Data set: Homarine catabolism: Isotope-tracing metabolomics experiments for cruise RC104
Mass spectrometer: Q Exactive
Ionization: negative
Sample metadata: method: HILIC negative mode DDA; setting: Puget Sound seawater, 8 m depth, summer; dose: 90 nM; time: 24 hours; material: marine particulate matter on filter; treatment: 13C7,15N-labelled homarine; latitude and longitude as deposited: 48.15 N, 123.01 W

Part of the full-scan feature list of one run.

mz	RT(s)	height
161.0460	953	2.7e4
76.0027	953	2.3e4
158.0463	953	2.0e4
193.0726	953	1.8e4
164.0820	953	1.7e4
151.0615	953	1.7e4
225.0888	953	1.7e4
132.0192	953	1.4e4
290.8932	953	1.4e4
177.0774	954	3.6e4
188.0570	954	1.9e4
142.0400	954	1.5e4
211.2795	956	3.7e4
76.9901	956	3.0e4
212.0172	957	3.8e4
84.0190	957	2.3e4
131.0352	958	6.5e4
237.1240	958	2.2e4
172.9571	958	1.6e4
199.1697	958	1.5e4
61.0007	960	1.0e5
191.0933	962	1.6e4
116.0341	962	1.4e4
95.9789	964	5.1e4
192.9094	965	7.1e4
121.0283	966	3.3e4
282.8697	966	2.2e4
92.9743	966	1.7e4
61.0005	968	1.1e5
249.8837	969	2.0e4
61.1149	971	7.8e4
61.0364	971	3.2e4
61.0170	971	2.4e4
140.0454	975	3.3e4
242.9041	975	1.8e4
141.0003	976	7.0e4
276.8798	979	1.6e4
109.0758	980	2.5e4
364.8465	980	1.7e4
131.0352	981	8.1e4
84.0271	981	1.9e4
264.8994	981	1.6e4
183.0669	981	1.4e4
142.0400	983	1.7e4
305.8741	983	1.7e4
61.0256	983	1.6e4
261.8913	983	1.5e4
61.1150	984	9.1e4
211.2791	984	5.2e4
212.8742	984	5.0e4
132.9832	985	2.9e4
121.0283	986	3.4e4
212.1234	986	1.7e4
142.9621	986	1.7e4
212.1324	988	3.1e4
274.8810	988	1.7e4
61.0007	989	1.1e5
61.0042	989	1.7e4
138.9404	989	1.5e4
322.8621	990	5.0e4
330.8585	990	1.4e4
404.8080	992	1.6e4
249.8837	993	1.8e4
272.8644	993	1.4e4
133.0508	994	1.1e5
107.0431	994	1.1e5
123.0188	994	5.2e4
165.0772	994	2.7e4
121.0282	994	2.5e4
183.0669	994	2.4e4
162.0777	994	2.3e4
107.0367	994	2.2e4
141.0295	994	2.0e4
176.0457	994	1.9e4
129.0546	994	1.8e4
118.0035	994	1.7e4
159.0303	994	1.6e4
121.0031	994	1.5e4
135.9553	994	1.4e4
155.0452	994	1.4e4
428.8262	996	1.9e4
200.0935	996	1.4e4
61.0004	997	1.0e5
61.0160	997	2.8e4
327.8630	997	2.6e4
61.1149	998	8.2e4
131.0815	999	3.2e4
121.0283	999	3.2e4
211.9171	999	1.9e4
152.9261	999	1.6e4
247.9117	1001	1.7e4
92.9743	1001	1.4e4
182.9548	1001	1.4e4
61.0360	1002	3.6e4
79.0289	1002	1.7e4
94.0398	1002	1.4e4
99.9245	1003	4.0e4
116.0242	1003	3.9e4
222.9295	1003	3.8e4
141.9653	1003	1.5e4
